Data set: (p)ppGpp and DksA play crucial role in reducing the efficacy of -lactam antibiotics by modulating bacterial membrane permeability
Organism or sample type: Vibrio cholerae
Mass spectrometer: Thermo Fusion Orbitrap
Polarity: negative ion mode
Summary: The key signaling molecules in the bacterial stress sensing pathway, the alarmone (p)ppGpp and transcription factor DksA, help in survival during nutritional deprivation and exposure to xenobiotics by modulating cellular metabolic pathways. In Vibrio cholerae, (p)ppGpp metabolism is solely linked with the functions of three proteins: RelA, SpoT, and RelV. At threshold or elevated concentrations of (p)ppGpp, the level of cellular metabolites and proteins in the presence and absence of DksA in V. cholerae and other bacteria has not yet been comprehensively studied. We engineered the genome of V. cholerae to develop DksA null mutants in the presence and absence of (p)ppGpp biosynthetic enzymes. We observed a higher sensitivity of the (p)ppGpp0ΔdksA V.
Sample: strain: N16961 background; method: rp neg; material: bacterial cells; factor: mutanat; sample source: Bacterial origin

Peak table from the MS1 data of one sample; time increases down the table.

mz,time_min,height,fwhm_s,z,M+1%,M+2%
549.168,0.82,3.6e4,5,-,-,-
580.047,0.82,3.5e4,9,-,-,-
711.221,0.82,3.3e4,7,-,-,-
127.870,0.82,2.6e4,25,-,-,-
334.126,0.82,2.5e4,5,-,-,-
382.000,0.82,2.2e4,5,-,-,-
149.045,0.82,2.0e4,7,-,-,-
177.004,0.82,1.9e4,5,-,-,-
203.844,0.82,1.8e4,23,-,-,-
304.115,0.82,1.8e4,7,-,-,-
574.060,0.82,1.6e4,9,-,-,-
755.110,0.82,1.4e4,5,-,-,-
343.995,0.82,1.3e4,9,-,-,-
243.028,0.82,1.2e4,11,-,-,-
590.080,0.82,1.2e4,7,-,-,-
211.831,0.82,1.1e4,21,-,-,-
218.067,0.82,1.0e4,7,-,-,-
231.863,0.82,9.2e3,19,-,-,-
351.998,0.82,9.1e3,9,-,-,-
159.860,0.82,7.5e3,14,-,-,-
275.089,0.85,3.8e4,23,1,16,-
227.894,0.85,3.2e4,81,-,-,-
135.902,0.85,3.2e4,16,-,-,-
119.035,0.85,2.6e4,11,-,-,-
390.032,0.85,2.6e4,7,-,-,-
199.001,0.85,2.5e4,9,-,-,-
243.099,0.85,2.2e4,7,-,-,-
588.075,0.85,1.9e4,11,-,-,-
103.004,0.85,1.7e4,7,-,-,-
170.871,0.85,1.6e4,25,-,-,-
130.944,0.85,1.5e4,9,-,-,-
165.844,0.85,1.4e4,25,-,-,-
124.894,0.85,1.2e4,23,-,-,-
385.040,0.85,8.1e3,7,-,-,-
128.881,0.85,8.0e3,14,-,-,-
172.871,0.85,6.8e3,12,-,-,-
112.040,0.85,4.9e3,34,-,-,-
222.811,0.88,3.2e4,9,-,-,-
122.894,0.88,2.1e4,19,-,-,-
164.927,0.88,2.1e4,80,-,-,-
191.020,0.88,2.0e4,12,-,-,-
317.849,0.88,1.8e4,5,-,-,-
212.969,0.88,1.6e4,9,-,-,-
377.052,0.88,1.6e4,5,-,-,-
315.852,0.88,1.5e4,11,-,-,-
402.995,0.88,1.3e4,25,-,-,-
196.944,0.88,1.2e4,35,-,-,-
328.081,0.88,8.5e3,9,-,-,-
277.770,0.88,7.9e3,18,-,-,-
124.891,0.88,7.1e3,12,-,-,-
126.881,0.88,6.8e3,28,-,-,-
338.989,0.91,3.7e4,81,-,-,-
222.910,0.91,2.8e4,11,-,-,-
224.911,0.91,2.6e4,11,-,-,-
297.850,0.91,2.5e4,11,-,-,-
177.913,0.91,2.1e4,12,-,-,-
255.884,0.91,1.6e4,9,-,-,-
230.991,0.91,1.4e4,11,-,-,-
199.038,0.91,1.3e4,16,-,-,-
226.824,0.91,1.3e4,18,-,-,-
168.949,0.91,1.3e4,19,-,-,-
445.020,0.91,1.3e4,18,-,-,-
346.977,0.91,9.9e3,7,-,-,-
408.977,0.91,8.8e3,7,-,-,-
206.938,0.91,8.7e3,9,-,-,-
172.868,0.91,8.7e3,25,-,-,-
219.907,0.91,8.1e3,7,-,-,-
228.846,0.91,7.9e3,7,-,-,-
363.034,0.91,7.3e3,7,-,-,-
222.903,0.91,7.0e3,9,-,-,-
217.908,0.91,5.0e3,7,-,-,-
128.878,0.91,4.2e3,14,-,-,-
180.900,0.94,2.3e4,32,-,-,-
187.874,0.94,1.6e4,69,-,-,-
256.822,0.94,1.5e4,23,-,-,-
91.014,0.94,1.4e4,11,-,-,-
283.903,0.94,1.2e4,11,-,-,-
189.871,0.94,1.1e4,32,-,-,-
332.982,0.94,8.9e3,9,-,-,-
251.077,0.94,8.8e3,14,-,-,-
174.983,0.94,8.1e3,9,-,-,-
179.910,0.94,7.3e3,9,-,-,-
279.767,0.94,6.9e3,19,-,-,-
241.793,0.94,6.4e3,12,-,-,-
291.861,0.94,5.4e3,9,-,-,-
319.947,0.97,3.8e4,9,-,-,-
164.957,0.97,3.2e4,16,-,-,-
192.929,0.97,3.0e4,11,-,-,-
234.940,0.97,1.8e4,11,-,-,-
202.978,0.97,1.7e4,9,-,-,-
341.929,0.97,1.7e4,9,-,-,-
272.932,0.97,1.7e4,9,-,-,-
216.967,0.97,1.6e4,11,-,-,-
253.827,0.97,1.4e4,18,-,-,-
136.910,0.97,1.4e4,23,-,-,-
132.995,0.97,1.3e4,9,-,-,-
227.937,0.97,1.1e4,9,-,-,-
261.813,0.97,1.1e4,16,-,-,-
224.907,0.97,9.3e3,9,-,-,-
239.974,0.97,8.2e3,9,-,-,-
229.937,0.97,7.3e3,16,-,-,-
126.949,0.97,6.8e3,9,-,-,-
284.954,0.97,6.5e3,7,-,-,-
236.935,0.97,6.5e3,7,-,-,-
148.950,0.97,6.4e3,71,-,-,-
213.889,0.97,5.7e3,7,-,-,-
276.989,0.97,3.8e3,30,-,-,-
222.984,1.00,3.8e4,12,-,-,-
479.032,1.00,2.5e4,12,-,-,-
103.920,1.00,1.6e4,30,-,-,-
255.929,1.00,1.3e4,9,-,-,-
90.993,1.00,1.2e4,11,-,-,-
281.914,1.00,1.1e4,11,-,-,-
273.942,1.00,9.4e3,11,-,-,-
342.825,1.00,5.9e3,55,-,-,-
367.906,1.00,5.6e3,7,-,-,-
237.898,1.00,4.8e3,30,-,-,-
211.918,1.00,4.3e3,27,-,-,-
391.016,1.03,3.9e4,9,-,-,-
264.073,1.03,2.1e4,18,-,-,-
482.187,1.03,1.9e4,7,-,-,-
239.988,1.03,1.4e4,11,-,-,-
345.011,1.03,1.2e4,9,-,-,-
421.946,1.03,9.9e3,18,-,-,-
182.900,1.03,8.7e3,27,-,-,-
126.890,1.03,6.9e3,23,-,-,-
408.007,1.03,6.9e3,14,-,-,-
480.078,1.03,6.4e3,7,-,-,-
223.902,1.03,6.3e3,62,-,-,-
166.996,1.03,6.0e3,12,-,-,-
149.024,1.03,4.2e3,16,-,-,-
138.907,1.03,4.1e3,19,-,-,-
135.902,1.05,3.0e4,53,-,-,-
245.114,1.05,2.9e4,9,-,-,-
241.892,1.05,1.9e4,53,-,-,-
68.996,1.05,1.8e4,7,-,-,-
258.819,1.05,1.4e4,35,-,-,-
203.937,1.05,1.1e4,73,-,-,-
182.897,1.05,9.2e3,23,-,-,-
90.995,1.05,7.9e3,12,-,-,-
278.829,1.05,6.3e3,18,-,-,-
155.874,1.05,6.1e3,14,-,-,-
116.035,1.08,3.6e4,166,-,-,-
264.003,1.08,1.8e4,7,-,-,-
278.055,1.08,1.8e4,12,-,-,-
307.000,1.08,1.7e4,7,-,-,-
262.002,1.08,1.6e4,7,-,-,-
482.102,1.08,1.6e4,7,-,-,-
121.944,1.08,1.4e4,78,-,-,-
199.899,1.08,1.2e4,27,-,-,-
91.014,1.08,1.2e4,9,-,-,-
136.863,1.08,1.1e4,21,-,-,-
98.956,1.08,1.1e4,126,-,-,-
328.982,1.08,1.0e4,7,-,-,-
250.965,1.08,7.8e3,7,-,-,-
620.054,1.08,7.0e3,44,-,-,-
166.924,1.08,6.5e3,35,-,-,-
143.865,1.08,5.7e3,7,-,-,-
181.947,1.08,5.6e3,69,-,-,-
217.850,1.08,4.6e3,71,-,-,-
292.909,1.08,4.3e3,7,-,-,-
124.040,1.08,3.7e3,14,-,-,-
306.050,1.11,2.6e4,9,-,-,-
118.927,1.11,1.5e4,173,-,-,-
404.999,1.11,1.2e4,12,-,-,-
187.109,1.11,1.1e4,9,-,-,-
98.025,1.11,9.2e3,32,-,-,-
145.942,1.11,8.4e3,44,-,-,-
280.052,1.11,8.3e3,9,-,-,-
162.893,1.11,7.7e3,152,-,-,-
283.070,1.11,5.9e3,7,-,-,-
159.879,1.11,5.8e3,90,-,-,-
466.015,1.11,5.7e3,11,-,-,-
194.988,1.11,5.5e3,57,-,-,-
339.992,1.11,4.9e3,16,-,-,-
345.974,1.11,4.0e3,11,-,-,-
232.945,1.11,4.0e3,25,-,-,-
511.792,1.11,3.8e3,14,-,-,-
404.015,1.14,3.3e4,12,-,-,-
114.934,1.14,2.4e4,166,-,-,-
221.947,1.14,1.9e4,62,-,-,-
444.033,1.14,1.7e4,12,-,-,-
371.092,1.14,1.2e4,9,-,-,-
412.146,1.14,8.5e3,7,-,-,-
445.957,1.14,8.2e3,19,-,-,-
189.861,1.14,6.4e3,25,-,-,-
472.002,1.14,5.2e3,11,-,-,-
100.004,1.14,4.6e3,16,-,-,-
369.022,1.17,3.7e4,11,-,-,-
439.097,1.17,2.9e4,18,-,-,-
363.048,1.17,2.7e4,7,-,-,-
709.114,1.17,2.4e4,7,-,-,-
100.933,1.17,2.2e4,88,-,-,-
693.119,1.17,2.2e4,9,-,-,-
409.052,1.17,2.1e4,12,-,-,-
431.034,1.17,2.0e4,14,-,-,-
269.076,1.17,1.7e4,7,-,-,-
506.973,1.17,1.7e4,7,-,-,-
482.031,1.17,1.6e4,14,-,-,-
430.038,1.17,1.5e4,7,-,-,-
